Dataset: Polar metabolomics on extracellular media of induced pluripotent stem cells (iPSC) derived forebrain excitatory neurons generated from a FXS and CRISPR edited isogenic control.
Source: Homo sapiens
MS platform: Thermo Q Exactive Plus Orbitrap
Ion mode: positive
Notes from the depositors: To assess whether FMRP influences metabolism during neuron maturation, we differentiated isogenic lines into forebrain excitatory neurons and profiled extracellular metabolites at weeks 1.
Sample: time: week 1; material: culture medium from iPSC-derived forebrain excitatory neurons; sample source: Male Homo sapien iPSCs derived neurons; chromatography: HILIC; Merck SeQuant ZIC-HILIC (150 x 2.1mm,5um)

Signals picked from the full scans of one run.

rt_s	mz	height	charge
325	141.051	5.8e4	-
327	759.267	2.9e5	-
327	225.131	2.8e5	-
327	327.206	2.4e5	-
327	710.274	2.3e5	-
327	128.071	1.9e5	-
327	132.111	1.3e5	-
327	234.149	1.3e5	-
327	191.093	9.1e4	-
327	228.123	8.7e4	-
327	105.074	6.7e4	-
327	75.056	6.7e4	-
327	123.092	6.3e4	-
328	753.250	3.3e5	-
328	76.076	2.1e5	-
328	132.116	1.2e5	-
330	121.084	4.0e5	-
330	279.159	1.6e5	-
333	312.195	3.5e5	-
333	409.211	3.2e5	-
333	734.276	2.6e5	-
333	404.184	2.1e5	-
335	129.102	2.0e5	-
337	237.091	3.2e5	-
337	119.300	2.8e5	-
337	79.478	2.0e5	-
340	477.233	4.7e5	-
340	221.095	3.7e5	-
340	242.098	3.1e5	-
340	86.103	2.8e5	-
342	954.403	3.4e5	-
344	174.149	3.2e5	-
344	157.134	2.2e5	-
345	115.076	3.2e5	-
345	976.386	2.6e5	-
348	132.112	3.8e5	-
348	132.088	3.5e5	-
348	132.089	3.1e5	-
348	409.211	2.6e5	-
348	70.074	2.4e5	-
348	451.196	1.6e5	-
349	91.030	1.9e5	-
351	132.110	4.3e5	-
351	86.101	3.0e5	-
351	158.118	2.0e5	-
352	678.290	2.0e5	2
352	86.105	1.9e5	-
352	200.184	1.2e5	-
354	171.063	1.5e5	-
354	186.124	1.4e5	-
354	105.001	1.3e5	-
355	103.055	4.4e5	-
355	188.062	4.1e5	-
355	188.079	3.9e5	-
355	206.094	2.2e5	-
355	156.991	2.0e5	-
355	200.165	1.6e5	-
355	89.080	1.6e5	-
355	137.046	1.3e5	-
355	188.044	9.7e4	-
357	87.027	3.8e5	-
357	753.250	2.9e5	-
357	109.064	2.5e5	-
357	159.076	2.4e5	-
357	143.073	2.3e5	-
357	327.206	2.2e5	-
357	117.057	1.7e5	-
357	170.096	1.6e5	-
358	759.267	4.3e5	-
358	521.169	4.0e5	-
358	710.274	2.6e5	-
358	781.248	2.5e5	-
358	235.075	2.0e5	-
358	244.129	1.6e5	-
358	112.112	1.0e5	-
358	171.109	8.2e4	-
358	481.143	7.0e4	-
358	416.184	6.6e4	-
359	91.055	2.4e5	-
359	189.068	2.4e5	-
359	278.065	2.4e5	-
359	160.076	1.7e5	-
359	142.065	1.7e5	-
359	114.066	1.3e5	-
359	212.105	1.2e5	-
359	166.053	6.4e4	-
361	190.051	4.1e5	-
361	130.065	3.3e5	-
361	418.112	2.6e5	-
361	205.107	2.6e5	-
361	158.096	2.3e5	-
361	540.220	2.3e5	1
361	302.114	2.2e5	-
361	543.150	2.1e5	-
361	148.097	2.0e5	-
361	74.061	1.8e5	-
361	148.043	1.3e5	-
361	166.097	1.3e5	-
361	803.231	1.1e5	-
361	754.238	1.0e5	-
